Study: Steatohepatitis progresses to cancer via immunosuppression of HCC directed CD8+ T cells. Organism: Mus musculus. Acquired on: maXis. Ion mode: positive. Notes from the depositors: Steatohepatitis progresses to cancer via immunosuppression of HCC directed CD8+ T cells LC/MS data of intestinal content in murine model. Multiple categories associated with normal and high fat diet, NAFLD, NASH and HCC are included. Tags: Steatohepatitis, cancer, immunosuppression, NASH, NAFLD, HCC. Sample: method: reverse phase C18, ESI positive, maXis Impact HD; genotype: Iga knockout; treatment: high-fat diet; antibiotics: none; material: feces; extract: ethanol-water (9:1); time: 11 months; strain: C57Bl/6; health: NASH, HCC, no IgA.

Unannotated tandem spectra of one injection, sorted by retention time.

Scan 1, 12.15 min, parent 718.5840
* 184.074 100
* 264.271 14
* 282.280 25
* 300.289 21
* 318.302 10
* 538.521 47
* 539.524 16
* 556.529 98
* 557.532 24
* 718.591 6

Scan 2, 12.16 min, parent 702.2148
* 184.073 36
* 223.066 39
* 225.043 38
* 285.009 36
* 299.062 58
* 355.070 55
* 359.030 28
* 371.101 100
* 445.118 42
* 699.513 27

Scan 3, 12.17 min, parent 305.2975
* 109.076 7
* 117.068 3
* 121.101 5
* 135.086 4
* 137.089 3
* 276.857 3
* 290.270 5
* 303.146 3
* 303.178 3
* 305.296 100

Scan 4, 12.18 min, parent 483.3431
* 113.092 4
* 203.127 4
* 217.050 4
* 341.310 4
* 437.350 5
* 438.343 6
* 465.338 4
* 468.313 10
* 481.365 4
* 483.344 100

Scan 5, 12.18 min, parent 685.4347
* 117.092 2
* 184.073 15
* 250.262 2
* 355.072 2
* 371.100 2
* 429.086 2
* 446.107 2
* 682.544 2
* 683.499 13
* 685.435 100

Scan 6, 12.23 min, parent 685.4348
* 184.073 25
* 195.149 4
* 250.254 11
* 506.484 5
* 668.545 13
* 682.540 6
* 683.485 15
* 683.545 12
* 683.602 4
* 685.435 100

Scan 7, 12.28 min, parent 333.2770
* 91.054 7
* 104.992 6
* 122.962 4
* 137.901 5
* 185.122 5
* 204.145 6
* 317.296 21
* 331.229 4
* 331.268 6
* 333.278 100

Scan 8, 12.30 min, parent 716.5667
* 184.073 55
* 252.268 18
* 264.269 100
* 265.273 20
* 518.494 30
* 519.501 7
* 536.502 33
* 537.505 12
* 698.559 52
* 699.560 18

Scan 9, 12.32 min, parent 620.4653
* 257.210 100
* 264.270 17
* 271.226 27
* 272.227 13
* 364.258 44
* 479.450 42
* 480.452 16
* 617.515 17
* 617.562 21
* 620.467 75

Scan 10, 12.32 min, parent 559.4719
* 97.098 7
* 109.101 7
* 135.118 11
* 177.054 11
* 203.180 7
* 317.258 6
* 447.346 6
* 541.461 7
* 557.456 14
* 559.475 100

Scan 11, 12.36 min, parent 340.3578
* 114.089 7
* 130.117 3
* 216.068 4
* 228.226 4
* 263.230 4
* 336.152 4
* 338.341 14
* 340.360 100

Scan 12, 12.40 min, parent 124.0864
* 115.960 7
* 124.086 100

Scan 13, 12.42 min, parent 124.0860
* 83.058 2
* 124.086 100

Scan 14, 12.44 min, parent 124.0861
* 79.015 1
* 83.058 2
* 84.043 1
* 107.055 1
* 124.086 100

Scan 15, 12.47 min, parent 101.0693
* 100.012 3
* 100.074 8
* 100.112 7
* 101.070 100

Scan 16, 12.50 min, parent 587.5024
* 131.084 7
* 133.099 6
* 307.267 7
* 523.452 6
* 568.502 5
* 569.493 12
* 584.475 9
* 585.415 8
* 585.489 81
* 587.506 100

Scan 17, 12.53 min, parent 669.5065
* 133.102 2
* 188.140 2
* 263.163 4
* 294.185 2
* 307.263 5
* 345.246 3
* 666.476 5
* 666.535 2
* 667.494 22
* 669.508 100

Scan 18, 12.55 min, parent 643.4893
* 264.271 4
* 307.257 4
* 363.250 7
* 640.471 7
* 640.539 17
* 641.411 6
* 641.478 39
* 641.548 10
* 641.611 4
* 643.493 100

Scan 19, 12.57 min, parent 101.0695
* 91.501 3
* 98.005 6
* 101.069 100

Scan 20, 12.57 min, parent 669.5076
* 248.063 3
* 249.145 4
* 348.261 4
* 362.245 3
* 362.283 3
* 525.479 5
* 648.630 4
* 667.410 3
* 667.496 20
* 669.508 100

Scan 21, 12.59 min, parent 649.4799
* 264.272 9
* 275.162 6
* 509.459 34
* 510.461 11
* 629.513 9
* 630.625 7
* 646.464 10
* 646.514 24
* 647.521 32
* 649.481 100

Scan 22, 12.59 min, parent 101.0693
* 101.070 100

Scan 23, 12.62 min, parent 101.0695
* 89.002 7
* 101.069 100

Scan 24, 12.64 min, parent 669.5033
* 219.135 3
* 236.124 2
* 347.252 6
* 359.275 2
* 523.480 3
* 525.483 11
* 666.481 6
* 667.489 14
* 667.546 7
* 669.506 100

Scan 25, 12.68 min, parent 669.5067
* 263.162 3
* 275.159 3
* 322.287 3
* 347.253 3
* 364.255 3
* 525.476 6
* 666.494 4
* 666.542 7
* 667.487 19
* 669.504 100

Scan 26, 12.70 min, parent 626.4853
* 115.086 30
* 247.168 5
* 318.214 8
* 346.247 14
* 365.316 12
* 366.301 5
* 383.325 14
* 401.340 5
* 623.472 9
* 626.485 100

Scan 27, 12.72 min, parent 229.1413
* 146.097 7
* 163.963 10
* 171.058 7
* 173.066 11
* 182.116 7
* 183.075 10
* 186.981 7
* 187.053 7
* 202.128 9
* 229.140 100

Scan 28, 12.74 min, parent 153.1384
* 79.051 5
* 94.899 4
* 98.056 2
* 111.065 4
* 112.071 5
* 113.105 3
* 120.047 5
* 153.140 100

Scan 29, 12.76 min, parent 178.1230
* 91.055 91
* 119.049 100
* 136.049 97
* 136.111 48
* 150.106 70
* 151.100 79
* 153.931 70

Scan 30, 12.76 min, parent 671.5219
* 207.134 3
* 263.160 4
* 289.180 4
* 319.221 4
* 347.256 4
* 364.268 4
* 668.497 5
* 669.414 6
* 669.506 71
* 671.522 100

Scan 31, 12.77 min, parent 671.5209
* 149.096 3
* 263.165 9
* 319.227 2
* 347.253 5
* 364.258 5
* 538.470 2
* 668.501 6
* 669.425 4
* 669.507 48
* 671.520 100

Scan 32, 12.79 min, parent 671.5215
* 193.117 2
* 207.136 3
* 263.158 8
* 277.211 3
* 319.230 2
* 347.265 7
* 364.258 7
* 668.507 6
* 669.507 42
* 671.524 100

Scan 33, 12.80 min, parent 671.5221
* 194.130 2
* 263.162 5
* 347.262 3
* 362.244 2
* 364.260 4
* 668.487 2
* 669.415 4
* 669.506 36
* 671.523 100

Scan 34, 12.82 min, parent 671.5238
* 263.162 3
* 347.259 2
* 364.259 3
* 667.482 1
* 668.490 4
* 669.507 30
* 671.521 100

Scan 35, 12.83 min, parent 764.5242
* 184.073 100
* 239.239 7
* 385.269 9
* 600.557 7
* 623.504 62
* 624.508 36
* 625.513 6
* 761.573 6
* 762.598 31
* 764.525 53

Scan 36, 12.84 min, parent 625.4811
* 115.085 2
* 275.162 1
* 318.224 1
* 346.250 1
* 347.255 1
* 365.320 2
* 383.330 1
* 622.472 1
* 623.466 3
* 625.482 100

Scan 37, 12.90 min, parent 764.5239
* 101.068 8
* 184.073 100
* 385.277 6
* 623.504 77
* 624.504 33
* 625.507 5
* 626.519 5
* 761.606 6
* 762.597 27
* 764.524 58

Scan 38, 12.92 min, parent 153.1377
* 109.100 4
* 113.106 7
* 153.139 100

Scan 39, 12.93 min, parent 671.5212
* 207.135 2
* 263.163 3
* 277.222 1
* 348.261 1
* 364.259 3
* 668.495 4
* 669.421 2
* 669.505 25
* 671.520 100

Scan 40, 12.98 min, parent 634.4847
* 271.225 100
* 285.241 30
* 364.260 54
* 417.374 26
* 493.459 59
* 527.482 25
* 613.520 24
* 631.523 66
* 632.527 52
* 634.487 77

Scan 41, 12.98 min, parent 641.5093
* 106.048 22
* 237.223 37
* 266.247 36
* 294.243 100
* 330.265 19
* 399.289 45
* 536.473 21
* 623.505 55
* 639.535 48
* 641.500 67

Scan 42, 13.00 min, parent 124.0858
* 123.094 8
* 123.962 4
* 124.040 13
* 124.087 100

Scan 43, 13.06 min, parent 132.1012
* 86.095 100
* 117.068 7
* 121.970 12
* 132.100 47

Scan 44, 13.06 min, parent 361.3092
* 123.026 6
* 163.028 6
* 174.031 9
* 223.166 7
* 247.203 5
* 248.030 6
* 301.112 6
* 302.117 10
* 359.248 12
* 361.307 100

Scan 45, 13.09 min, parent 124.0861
* 83.061 2
* 107.054 1
* 124.085 100

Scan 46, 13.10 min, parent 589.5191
* 95.086 10
* 121.103 12
* 135.117 11
* 149.133 11
* 321.281 13
* 523.441 12
* 571.526 24
* 586.488 34
* 587.510 48
* 589.521 100

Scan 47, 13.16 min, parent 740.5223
* 184.072 17
* 203.181 14
* 239.237 15
* 264.270 11
* 313.275 13
* 599.506 100
* 600.504 40
* 601.525 13
* 737.524 13
* 740.524 54

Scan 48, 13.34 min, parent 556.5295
* 264.270 63
* 265.275 19
* 282.278 20
* 300.287 18
* 518.492 14
* 520.513 17
* 536.503 76
* 537.505 17
* 538.522 51
* 556.531 100

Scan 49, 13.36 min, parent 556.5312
* 252.273 17
* 264.270 67
* 265.272 18
* 282.282 22
* 300.289 11
* 518.493 11
* 536.507 55
* 537.511 26
* 538.519 26
* 556.534 100

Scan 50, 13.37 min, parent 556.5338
* 252.271 17
* 264.270 100
* 265.273 27
* 282.280 26
* 300.288 16
* 518.495 12
* 536.507 43
* 537.507 32
* 538.521 40
* 556.532 73

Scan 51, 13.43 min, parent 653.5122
* 273.183 2
* 346.256 8
* 347.250 2
* 353.247 2
* 617.550 3
* 650.486 4
* 651.397 2
* 651.497 51
* 651.697 3
* 653.512 100

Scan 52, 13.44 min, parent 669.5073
* 119.085 3
* 149.134 4
* 275.168 2
* 345.240 3
* 347.263 2
* 523.473 2
* 653.549 3
* 666.510 5
* 667.500 10
* 669.506 100

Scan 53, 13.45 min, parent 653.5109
* 189.127 3
* 275.160 5
* 344.230 5
* 346.211 2
* 346.248 11
* 650.477 3
* 651.497 49
* 653.510 100

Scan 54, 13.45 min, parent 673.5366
* 83.047 2
* 207.133 4
* 263.158 2
* 604.526 3
* 669.494 3
* 670.510 28
* 671.521 38
* 673.537 100

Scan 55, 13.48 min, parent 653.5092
* 344.234 5
* 346.249 5
* 651.496 70
* 653.510 100

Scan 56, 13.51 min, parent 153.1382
* 152.077 16
* 152.112 10
* 152.149 6
* 153.138 100

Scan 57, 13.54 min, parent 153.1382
* 135.098 4
* 153.137 100

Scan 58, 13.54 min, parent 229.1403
* 142.993 18
* 149.131 8
* 163.963 12
* 186.986 25
* 188.978 13
* 189.117 12
* 229.138 100

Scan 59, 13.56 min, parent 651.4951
* 165.088 2
* 305.256 2
* 306.251 2
* 307.248 2
* 344.233 8
* 345.238 4
* 346.247 5
* 347.248 2
* 649.471 5
* 651.495 100

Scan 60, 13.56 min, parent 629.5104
* 305.241 4
* 307.266 7
* 323.261 4
* 324.198 5
* 567.465 4
* 613.530 4
* 626.485 25
* 627.492 88
* 629.510 100

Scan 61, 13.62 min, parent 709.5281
* 101.069 3
* 184.073 7
* 660.456 3
* 705.575 3
* 706.530 3
* 706.579 5
* 707.456 3
* 707.497 3
* 707.543 3
* 709.525 100

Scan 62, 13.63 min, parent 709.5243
* 101.069 5
* 132.097 3
* 166.134 3
* 184.074 3
* 345.242 2
* 706.584 4
* 707.445 2
* 707.517 2
* 707.562 5
* 709.525 100

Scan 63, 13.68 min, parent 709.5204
* 83.084 2
* 101.068 6
* 111.021 2
* 186.085 2
* 301.264 2
* 331.253 4
* 706.563 3
* 707.533 4
* 707.580 4
* 709.520 100

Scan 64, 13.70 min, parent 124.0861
* 107.058 2
* 124.086 100

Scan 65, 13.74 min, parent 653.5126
* 234.160 4
* 259.203 3
* 290.188 3
* 344.231 14
* 345.239 10
* 346.253 11
* 347.248 5
* 609.427 7
* 651.497 58
* 653.511 100

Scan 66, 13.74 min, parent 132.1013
* 86.096 100
* 132.101 43

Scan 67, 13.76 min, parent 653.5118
* 247.169 2
* 307.268 2
* 344.238 4
* 345.240 5
* 346.248 6
* 348.267 3
* 609.424 4
* 610.439 2
* 651.499 43
* 653.512 100

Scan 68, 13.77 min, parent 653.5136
* 307.265 4
* 344.231 2
* 345.236 2
* 346.247 6
* 348.270 5
* 609.429 5
* 610.426 2
* 651.386 2
* 651.497 39
* 653.513 100

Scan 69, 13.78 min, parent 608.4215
* 201.167 7
* 263.162 10
* 266.280 7
* 330.255 10
* 573.542 7
* 587.497 8
* 605.492 6
* 606.454 7
* 606.520 8
* 608.424 100

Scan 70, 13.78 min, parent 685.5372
* 101.070 33
* 102.125 4
* 277.250 4
* 337.210 5
* 570.456 4
* 646.487 5
* 682.455 5
* 683.471 5
* 683.527 21
* 685.534 100

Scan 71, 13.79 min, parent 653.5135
* 261.219 1
* 275.163 1
* 307.264 2
* 344.238 2
* 346.248 5
* 347.256 2
* 609.422 5
* 610.436 2
* 651.497 31
* 653.511 100

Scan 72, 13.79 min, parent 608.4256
* 126.101 4
* 165.167 4
* 263.170 5
* 280.251 4
* 565.277 5
* 605.421 7
* 605.460 4
* 606.409 4
* 606.485 5
* 608.421 100

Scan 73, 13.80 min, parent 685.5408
* 101.068 17
* 221.028 4
* 373.218 4
* 571.440 4
* 593.514 4
* 682.525 5
* 682.638 8
* 682.682 7
* 683.529 28
* 685.536 100

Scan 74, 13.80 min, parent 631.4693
* 267.136 14
* 281.251 10
* 307.260 21
* 324.205 32
* 586.437 13
* 613.523 16
* 615.541 11
* 628.510 32
* 629.515 94
* 631.467 100

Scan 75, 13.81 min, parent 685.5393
* 101.068 13
* 263.158 9
* 401.344 4
* 445.394 3
* 558.989 3
* 587.425 5
* 683.345 4
* 683.452 4
* 683.534 17
* 685.540 100

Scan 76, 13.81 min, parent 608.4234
* 315.212 3
* 320.240 3
* 321.259 3
* 330.256 4
* 472.396 4
* 573.526 3
* 587.516 8
* 605.434 4
* 606.433 3
* 608.419 100

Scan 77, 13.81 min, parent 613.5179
* 159.087 7
* 185.131 5
* 201.134 5
* 223.138 4
* 569.497 7
* 610.425 10
* 610.478 12
* 611.431 6
* 611.502 100
* 613.516 49

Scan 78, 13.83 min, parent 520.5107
* 252.270 16
* 264.271 100
* 265.276 6
* 282.279 9
* 501.462 5
* 502.494 6
* 503.492 6
* 520.513 58

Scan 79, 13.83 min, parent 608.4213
* 187.146 7
* 275.212 6
* 414.691 6
* 471.380 8
* 573.540 9
* 587.509 7
* 589.523 18
* 605.441 10
* 606.464 8
* 608.421 100

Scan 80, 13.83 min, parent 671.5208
* 95.084 5
* 127.037 5
* 422.301 5
* 474.318 5
* 561.455 5
* 586.440 8
* 668.570 6
* 669.424 7
* 669.507 58
* 671.525 100

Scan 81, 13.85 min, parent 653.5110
* 189.130 3
* 233.150 2
* 344.233 2
* 345.242 3
* 346.246 8
* 347.254 3
* 348.265 3
* 609.427 4
* 651.496 26
* 653.513 100

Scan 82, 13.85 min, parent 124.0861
* 123.091 6
* 124.036 12
* 124.056 3
* 124.086 100

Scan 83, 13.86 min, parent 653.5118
* 233.152 3
* 234.160 2
* 247.169 4
* 344.229 2
* 346.251 9
* 347.246 2
* 348.266 2
* 609.431 2
* 651.500 13
* 653.514 100

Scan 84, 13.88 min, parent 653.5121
* 233.153 3
* 247.170 3
* 275.164 2
* 289.176 2
* 346.248 6
* 347.253 2
* 348.262 1
* 615.526 1
* 651.493 13
* 653.512 100

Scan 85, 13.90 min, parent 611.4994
* 165.165 5
* 263.165 6
* 389.966 3
* 473.351 4
* 608.405 4
* 608.443 3
* 608.512 3
* 609.414 5
* 609.486 24
* 611.500 100

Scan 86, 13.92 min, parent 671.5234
* 123.115 4
* 151.112 3
* 187.151 3
* 295.253 2
* 361.218 2
* 668.493 2
* 669.410 5
* 669.503 29
* 669.944 3
* 671.524 100

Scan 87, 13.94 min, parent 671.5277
* 148.125 3
* 151.119 3
* 276.233 3
* 324.294 2
* 668.541 5
* 668.674 3
* 669.421 4
* 669.506 37
* 669.684 4
* 671.523 100

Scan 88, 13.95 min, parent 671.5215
* 127.044 3
* 201.020 3
* 366.292 3
* 367.190 3
* 599.727 3
* 668.659 3
* 669.439 4
* 669.510 43
* 669.649 4
* 671.526 100

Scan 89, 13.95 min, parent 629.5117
* 267.144 7
* 324.207 14
* 518.423 7
* 560.427 7
* 560.502 55
* 561.506 23
* 613.518 9
* 615.531 17
* 627.494 100
* 629.512 94

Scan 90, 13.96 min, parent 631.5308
* 307.263 8
* 325.216 7
* 425.351 6
* 472.382 8
* 560.505 36
* 561.501 17
* 613.522 8
* 628.501 54
* 629.514 100
* 631.531 60

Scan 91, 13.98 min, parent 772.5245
* 164.009 24
* 184.075 27
* 729.488 38
* 730.485 27
* 768.499 34
* 768.545 17
* 769.491 29
* 769.609 14
* 770.518 19
* 772.530 100

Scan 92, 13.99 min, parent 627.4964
* 82.076 6
* 163.147 7
* 307.267 8
* 471.382 5
* 517.430 6
* 560.490 11
* 613.521 8
* 625.419 8
* 625.491 10
* 627.497 100

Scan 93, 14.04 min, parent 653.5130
* 179.107 1
* 194.126 1
* 233.155 1
* 247.170 2
* 275.163 2
* 289.176 1
* 346.251 4
* 347.250 1
* 651.497 1
* 653.514 100

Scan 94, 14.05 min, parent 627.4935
* 116.086 5
* 323.206 5
* 471.399 5
* 517.430 13
* 561.486 5
* 614.522 4
* 625.387 8
* 625.483 8
* 625.564 5
* 627.496 100

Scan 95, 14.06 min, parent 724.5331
* 266.287 5
* 279.271 7
* 361.275 53
* 362.277 16
* 364.263 24
* 484.284 7
* 583.506 14
* 584.518 10
* 685.438 5
* 724.535 100

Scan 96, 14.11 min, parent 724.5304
* 133.100 6
* 361.273 63
* 362.278 18
* 364.261 25
* 484.281 8
* 485.278 5
* 583.506 31
* 584.513 10
* 721.540 7
* 724.534 100

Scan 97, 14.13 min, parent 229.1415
* 145.955 12
* 160.079 5
* 164.967 5
* 181.955 7
* 183.970 5
* 186.979 11
* 189.115 6
* 201.077 5
* 211.125 7
* 229.142 100

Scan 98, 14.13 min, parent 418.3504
* 106.063 100
* 169.019 6
* 205.030 5
* 416.312 6
* 418.349 8

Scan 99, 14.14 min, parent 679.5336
* 81.069 11
* 244.177 8
* 307.274 7
* 537.480 14
* 613.527 8
* 676.039 8
* 676.565 13
* 677.443 13
* 677.520 32
* 679.529 100

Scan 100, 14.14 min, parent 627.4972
* 82.980 6
* 120.051 5
* 271.252 6
* 417.361 6
* 518.422 7
* 583.453 6
* 625.395 15
* 625.487 28
* 625.551 16
* 627.498 100

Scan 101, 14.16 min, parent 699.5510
* 184.074 39
* 299.271 15
* 347.259 25
* 393.300 5
* 537.486 7
* 653.001 5
* 696.468 6
* 696.545 5
* 697.536 42
* 699.554 100

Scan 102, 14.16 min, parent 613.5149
* 111.043 6
* 214.089 8
* 265.199 6
* 371.323 6
* 472.375 12
* 501.392 6
* 569.490 14
* 610.497 26
* 611.501 100
* 613.520 93

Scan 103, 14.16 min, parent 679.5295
* 316.234 5
* 537.488 16
* 538.482 7
* 613.531 6
* 676.198 5
* 676.562 8
* 676.604 5
* 677.408 8
* 677.510 21
* 679.529 100

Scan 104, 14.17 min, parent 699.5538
* 124.998 5
* 164.006 6
* 184.075 21
* 297.148 4
* 300.271 5
* 347.254 23
* 631.460 11
* 633.478 6
* 697.544 45
* 699.555 100

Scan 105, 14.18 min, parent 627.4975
* 95.078 14
* 99.076 13
* 266.287 15
* 345.244 8
* 592.440 8
* 625.389 28
* 625.478 29
* 625.561 14
* 625.909 8
* 627.497 100

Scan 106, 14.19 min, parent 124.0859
* 83.062 1
* 124.086 100

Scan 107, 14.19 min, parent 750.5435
* 164.008 19
* 361.277 85
* 362.279 24
* 609.529 22
* 610.523 21
* 704.470 33
* 746.505 54
* 747.518 80
* 748.516 36
* 750.545 100

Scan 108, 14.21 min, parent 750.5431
* 361.276 100
* 390.279 34
* 484.289 28
* 609.528 32
* 610.524 28
* 704.472 27
* 746.510 50
* 747.515 100
* 748.520 24
* 750.546 85

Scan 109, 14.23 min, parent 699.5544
* 124.996 4
* 146.001 4
* 184.073 23
* 236.183 4
* 347.260 20
* 348.258 5
* 559.484 5
* 633.488 6
* 697.540 23
* 699.554 100

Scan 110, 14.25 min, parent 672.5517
* 83.081 39
* 223.132 36
* 307.261 63
* 627.435 59
* 633.491 45
* 669.433 65
* 669.479 62
* 669.520 100
* 670.488 83
* 670.544 45

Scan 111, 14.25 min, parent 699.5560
* 184.074 31
* 347.234 7
* 347.261 16
* 634.450 5
* 657.463 5
* 696.498 8
* 697.457 5
* 697.545 24
* 697.624 5
* 699.555 100

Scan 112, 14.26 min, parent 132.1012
* 86.094 48
* 112.018 10
* 112.130 5
* 121.959 10
* 123.960 7
* 132.103 100

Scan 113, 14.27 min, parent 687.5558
* 149.134 4
* 201.124 5
* 263.159 8
* 617.513 6
* 684.494 6
* 684.549 17
* 685.447 6
* 685.484 9
* 685.539 73
* 687.552 100

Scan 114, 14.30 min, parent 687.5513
* 101.071 4
* 108.086 3
* 250.253 3
* 263.165 3
* 286.149 3
* 448.342 4
* 617.516 3
* 684.560 9
* 685.535 42
* 687.556 100

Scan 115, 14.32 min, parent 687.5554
* 490.387 3
* 546.415 3
* 617.508 4
* 618.475 3
* 643.726 3
* 683.558 4
* 684.558 8
* 685.463 4
* 685.538 39
* 687.553 100

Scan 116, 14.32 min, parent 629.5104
* 107.084 8
* 431.397 9
* 584.473 5
* 615.556 7
* 626.401 5
* 626.476 6
* 626.587 7
* 627.496 50
* 627.583 6
* 629.514 100

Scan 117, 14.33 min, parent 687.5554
* 202.130 3
* 263.161 4
* 528.471 3
* 610.364 2
* 629.784 3
* 684.524 4
* 684.598 5
* 685.429 4
* 685.540 51
* 687.551 100

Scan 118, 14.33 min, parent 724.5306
* 93.068 18
* 279.269 28
* 361.274 71
* 362.275 29
* 363.281 19
* 364.263 60
* 583.517 25
* 584.508 30
* 666.489 18
* 724.534 100
